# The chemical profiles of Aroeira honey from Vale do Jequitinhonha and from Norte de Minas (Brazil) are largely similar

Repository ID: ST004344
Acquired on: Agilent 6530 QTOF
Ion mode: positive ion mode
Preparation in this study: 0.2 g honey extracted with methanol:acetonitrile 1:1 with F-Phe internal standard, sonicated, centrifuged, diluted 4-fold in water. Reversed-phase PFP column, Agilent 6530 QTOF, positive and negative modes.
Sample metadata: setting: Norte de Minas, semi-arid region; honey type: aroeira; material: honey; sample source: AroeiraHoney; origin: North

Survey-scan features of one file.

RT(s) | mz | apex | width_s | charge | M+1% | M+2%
150 | 729.246 | 3.6e3 | 4 | 1 | 33 | -
150 | 901.283 | 3.2e3 | 5 | 1 | 40 | -
150 | 291.040 | 3.1e3 | 5 | - | - | -
150 | 351.108 | 2.9e3 | 4 | - | - | -
150 | 361.083 | 2.9e3 | 5 | - | - | -
150 | 369.118 | 2.9e3 | 4 | - | - | -
150 | 129.053 | 2.7e3 | 11 | - | - | -
150 | 105.070 | 1.9e3 | 6 | - | - | -
150 | 919.293 | 1.8e3 | 5 | - | - | -
150 | 523.142 | 1.4e3 | 4 | - | - | -
150 | 113.071 | 1.4e3 | 3 | - | - | -
150 | 450.160 | 1.2e3 | 2 | - | - | -
150 | 757.240 | 4.5e3 | 5 | 1 | 50 | 24
150 | 246.098 | 4.5e3 | 5 | - | - | -
150 | 189.055 | 4.4e3 | 5 | - | - | -
150 | 180.087 | 4.0e3 | 10 | - | - | -
150 | 144.066 | 3.9e3 | 9 | - | - | -
150 | 559.167 | 3.7e3 | 4 | 1 | 41 | -
150 | 282.118 | 3.4e3 | 5 | - | - | -
150 | 113.024 | 3.3e3 | 8 | - | - | -
150 | 243.086 | 3.1e3 | 5 | - | - | -
150 | 121.029 | 3.0e3 | 6 | - | - | -
150 | 179.070 | 2.7e3 | 6 | - | - | -
150 | 133.064 | 2.5e3 | 5 | - | - | -
150 | 208.065 | 2.2e3 | 6 | - | - | -
150 | 143.034 | 2.0e3 | 8 | - | - | -
150 | 891.297 | 1.6e3 | 4 | - | - | -
150 | 133.049 | 1.3e3 | 4 | - | - | -
150 | 364.599 | 1.1e3 | 3 | - | - | -
151 | 242.075 | 3.2e3 | 6 | - | - | -
151 | 296.133 | 2.1e3 | 6 | - | - | -
151 | 421.135 | 2.1e3 | 5 | - | - | -
151 | 224.064 | 1.7e3 | 6 | - | - | -
151 | 617.172 | 1.2e3 | 4 | - | - | -
151 | 687.178 | 4.3e3 | 5 | 1 | 30 | -
151 | 276.108 | 3.1e3 | 5 | - | - | -
151 | 190.108 | 2.7e3 | 4 | - | - | -
151 | 471.184 | 2.5e3 | 5 | - | - | -
151 | 138.056 | 2.0e3 | 7 | - | - | -
151 | 168.066 | 1.3e3 | 4 | - | - | -
151 | 828.301 | 1.2e3 | 6 | - | - | -
152 | 666.245 | 4.0e3 | 7 | 1 | 33 | -
152 | 797.235 | 1.9e3 | 7 | - | - | -
152 | 865.258 | 1.4e3 | 7 | - | - | -
152 | 263.571 | 1.1e3 | 3 | - | - | -
152 | 102.082 | 2.1e3 | 3 | - | - | -
152 | 1319.413 | 2.1e3 | 4 | 1 | 59 | 44
152 | 100.076 | 1.7e3 | 2 | - | - | -
152 | 1481.464 | 1.6e3 | 3 | 1 | 48 | -
153 | 1157.359 | 3.3e3 | 5 | 1 | 50 | 43
153 | 294.119 | 1.7e3 | 6 | - | - | -
153 | 1172.355 | 1.2e3 | 5 | 2 | 92 | -
153 | 1244.379 | 1.2e3 | 3 | - | - | -
153 | 264.144 | 2.1e3 | 6 | - | - | -
153 | 370.585 | 2.1e3 | 4 | - | - | -
153 | 186.077 | 2.0e3 | 17 | - | - | -
153 | 338.154 | 1.8e3 | 5 | - | - | -
153 | 1010.306 | 1.8e3 | 8 | 2 | 77 | -
153 | 280.137 | 1.7e3 | 3 | - | - | -
154 | 767.227 | 2.4e3 | 5 | 2 | 70 | -
154 | 848.257 | 2.2e3 | 4 | 2 | 78 | -
154 | 853.255 | 1.9e3 | 7 | - | - | -
154 | 290.159 | 1.9e3 | 8 | - | - | -
154 | 349.129 | 1.8e3 | 3 | - | - | -
154 | 867.243 | 1.7e3 | 6 | - | - | -
154 | 1175.368 | 1.6e3 | 6 | - | - | -
154 | 205.087 | 1.5e3 | 8 | - | - | -
154 | 116.043 | 1.2e3 | 12 | - | - | -
154 | 111.050 | 4.9e3 | 3 | - | - | -
154 | 374.166 | 4.7e3 | 6 | 1 | 22 | 45
154 | 397.043 | 4.0e3 | 4 | - | - | -
154 | 522.204 | 3.5e3 | 4 | - | - | -
154 | 362.150 | 3.0e3 | 3 | - | - | -
154 | 686.202 | 2.9e3 | 6 | 2 | 71 | -
154 | 361.078 | 2.7e3 | 4 | - | - | -
154 | 242.102 | 2.4e3 | 4 | - | - | -
154 | 274.077 | 2.1e3 | 3 | - | - | -
154 | 228.088 | 1.9e3 | 3 | - | - | -
154 | 558.089 | 1.7e3 | 4 | - | - | -
154 | 929.280 | 1.5e3 | 6 | 2 | 86 | -
154 | 300.116 | 1.5e3 | 8 | - | - | -
154 | 306.117 | 1.4e3 | 8 | - | - | -
154 | 1015.305 | 1.4e3 | 7 | - | - | -
154 | 382.137 | 1.2e3 | 4 | - | - | -
154 | 1253.385 | 1.2e3 | 4 | - | - | -
154 | 597.688 | 1.2e3 | 4 | - | - | -
154 | 1262.386 | 1.2e3 | 5 | - | - | -
155 | 938.285 | 3.8e3 | 6 | 2 | 76 | -
155 | 622.170 | 3.6e3 | 4 | 2 | 57 | -
155 | 310.097 | 3.5e3 | 4 | - | - | -
155 | 739.159 | 3.4e3 | 4 | - | - | -
155 | 1019.311 | 2.7e3 | 5 | 2 | 85 | -
155 | 871.248 | 2.3e3 | 4 | - | - | -
155 | 1100.336 | 2.1e3 | 4 | 2 | 77 | -
155 | 301.142 | 2.0e3 | 5 | - | - | -
155 | 434.122 | 2.0e3 | 2 | - | - | -
155 | 420.162 | 1.9e3 | 5 | - | - | -
155 | 442.105 | 1.7e3 | 10 | - | - | -
155 | 305.086 | 1.5e3 | 5 | - | - | -
155 | 577.109 | 1.5e3 | 4 | - | - | -
155 | 1091.328 | 1.5e3 | 4 | 2 | 69 | -
155 | 412.183 | 1.3e3 | 6 | - | - | -
155 | 275.993 | 1.2e3 | 5 | - | - | -
155 | 469.066 | 1.2e3 | 5 | - | - | -
155 | 150.027 | 1.2e3 | 8 | - | - | -
155 | 694.190 | 1.2e3 | 16 | - | - | -
155 | 142.086 | 5.4e3 | 3 | - | - | -
155 | 606.188 | 3.4e3 | 4 | 2 | 60 | -
155 | 687.207 | 3.3e3 | 3 | 1 | 47 | -
155 | 440.176 | 3.2e3 | 7 | - | - | -
155 | 110.071 | 2.7e3 | 8 | - | - | -
155 | 687.721 | 2.4e3 | 4 | 2 | 65 | -
155 | 184.073 | 2.3e3 | 2 | - | - | -
155 | 202.107 | 2.3e3 | 3 | - | - | -
155 | 613.168 | 2.2e3 | 5 | 2 | 55 | -
155 | 946.273 | 2.0e3 | 6 | 2 | 81 | -
155 | 1027.302 | 1.9e3 | 8 | - | - | -
155 | 1181.363 | 1.5e3 | 5 | 2 | 89 | -
155 | 219.020 | 1.5e3 | 5 | - | - | -
155 | 306.152 | 1.4e3 | 6 | - | - | -
155 | 721.148 | 1.1e3 | 5 | - | - | -
156 | 516.162 | 5.2e3 | 10 | - | - | -
156 | 865.247 | 4.0e3 | 8 | 2 | 79 | -
156 | 356.145 | 3.3e3 | 5 | - | - | -
156 | 1117.332 | 3.1e3 | 6 | 2 | 90 | -
156 | 280.096 | 2.9e3 | 5 | - | - | -
156 | 1101.357 | 2.5e3 | 6 | 2 | 76 | -
156 | 786.225 | 2.1e3 | 6 | - | - | -
156 | 169.009 | 1.6e3 | 4 | - | - | -
156 | 1011.322 | 1.6e3 | 4 | - | - | -
156 | 531.144 | 1.2e3 | 7 | - | - | -
156 | 1027.800 | 1.2e3 | 4 | - | - | -
156 | 279.157 | 1.1e3 | 6 | - | - | -
156 | 691.205 | 4.5e3 | 10 | 1 | 27 | -
156 | 1013.316 | 4.0e3 | 7 | - | - | -
156 | 705.187 | 3.3e3 | 11 | 1 | 30 | -
156 | 1190.372 | 2.7e3 | 7 | 2 | 86 | -
156 | 512.193 | 2.6e3 | 4 | - | - | -
156 | 1271.405 | 1.6e3 | 4 | 2 | 77 | -
156 | 1198.357 | 1.6e3 | 6 | 2 | 98 | -
156 | 526.148 | 1.3e3 | 4 | - | - | -
157 | 170.079 | 2.4e3 | 2 | - | - | -
157 | 1361.426 | 1.7e3 | 5 | 2 | 106 | -
157 | 720.143 | 1.1e3 | 7 | - | - | -
157 | 1035.311 | 1.1e3 | 3 | - | - | -
157 | 1280.401 | 4.8e3 | 4 | 2 | 94 | -
157 | 184.067 | 2.6e3 | 4 | - | - | -
157 | 1288.391 | 2.2e3 | 3 | 2 | 96 | -
157 | 602.230 | 1.4e3 | 2 | - | - | -
157 | 449.147 | 1.4e3 | 2 | - | - | -
157 | 145.008 | 1.2e3 | 5 | - | - | -
158 | 285.054 | 3.8e3 | 3 | - | - | -
158 | 785.725 | 2.7e3 | 5 | - | - | -
158 | 710.204 | 2.7e3 | 7 | 1 | 39 | -
158 | 270.097 | 2.6e3 | 4 | - | - | -
158 | 1118.834 | 1.3e3 | 4 | - | - | -
158 | 783.728 | 1.1e3 | 5 | - | - | -
158 | 944.347 | 1.1e3 | 3 | - | - | -
158 | 1063.265 | 4.1e3 | 5 | 1 | 52 | 32
158 | 370.156 | 3.3e3 | 3 | - | - | -
158 | 1273.415 | 1.3e3 | 3 | - | - | -
158 | 158.084 | 1.1e3 | 5 | - | - | -
159 | 516.663 | 3.2e3 | 8 | 2 | 57 | -
159 | 1047.290 | 2.4e3 | 4 | - | - | -
159 | 901.213 | 2.4e3 | 8 | - | - | -
159 | 548.161 | 2.3e3 | 3 | - | - | -
159 | 1083.269 | 1.8e3 | 4 | - | - | -
159 | 272.116 | 1.6e3 | 3 | - | - | -
159 | 407.109 | 1.6e3 | 2 | - | - | -
159 | 214.040 | 1.2e3 | 4 | - | - | -
159 | 280.093 | 4.8e3 | 4 | - | - | -
159 | 282.105 | 1.7e3 | 6 | - | - | -
159 | 622.167 | 1.2e3 | 6 | 1 | 63 | -
159 | 336.165 | 1.2e3 | 5 | - | - | -
160 | 547.146 | 4.9e3 | 14 | - | - | -
160 | 337.023 | 2.6e3 | 11 | - | - | -
160 | 613.163 | 2.5e3 | 4 | - | - | -
160 | 439.054 | 2.4e3 | 6 | - | - | -
160 | 124.075 | 1.9e3 | 5 | - | - | -
160 | 351.069 | 1.8e3 | 5 | - | - | -
160 | 392.153 | 1.7e3 | 3 | - | - | -
160 | 549.150 | 1.4e3 | 3 | - | - | -
160 | 221.020 | 1.4e3 | 3 | - | - | -
160 | 423.083 | 1.3e3 | 5 | - | - | -
160 | 305.083 | 4.7e3 | 4 | - | - | -
160 | 381.135 | 4.5e3 | 4 | 1 | 42 | -
160 | 358.149 | 2.9e3 | 4 | - | - | -
160 | 331.061 | 2.6e3 | 19 | - | - | -
160 | 289.053 | 2.2e3 | 14 | - | - | -
160 | 204.087 | 2.0e3 | 15 | - | - | -
160 | 355.108 | 1.7e3 | 4 | - | - | -
160 | 271.042 | 1.6e3 | 9 | - | - | -
160 | 287.123 | 1.5e3 | 8 | - | - | -
160 | 649.123 | 1.4e3 | 4 | - | - | -
160 | 412.181 | 1.3e3 | 4 | - | - | -
160 | 225.077 | 1.2e3 | 4 | - | - | -
161 | 248.114 | 3.9e3 | 5 | - | - | -
161 | 434.119 | 3.3e3 | 5 | 2 | 42 | -
161 | 288.110 | 3.1e3 | 4 | - | - | -
161 | 379.178 | 3.0e3 | 3 | - | - | -
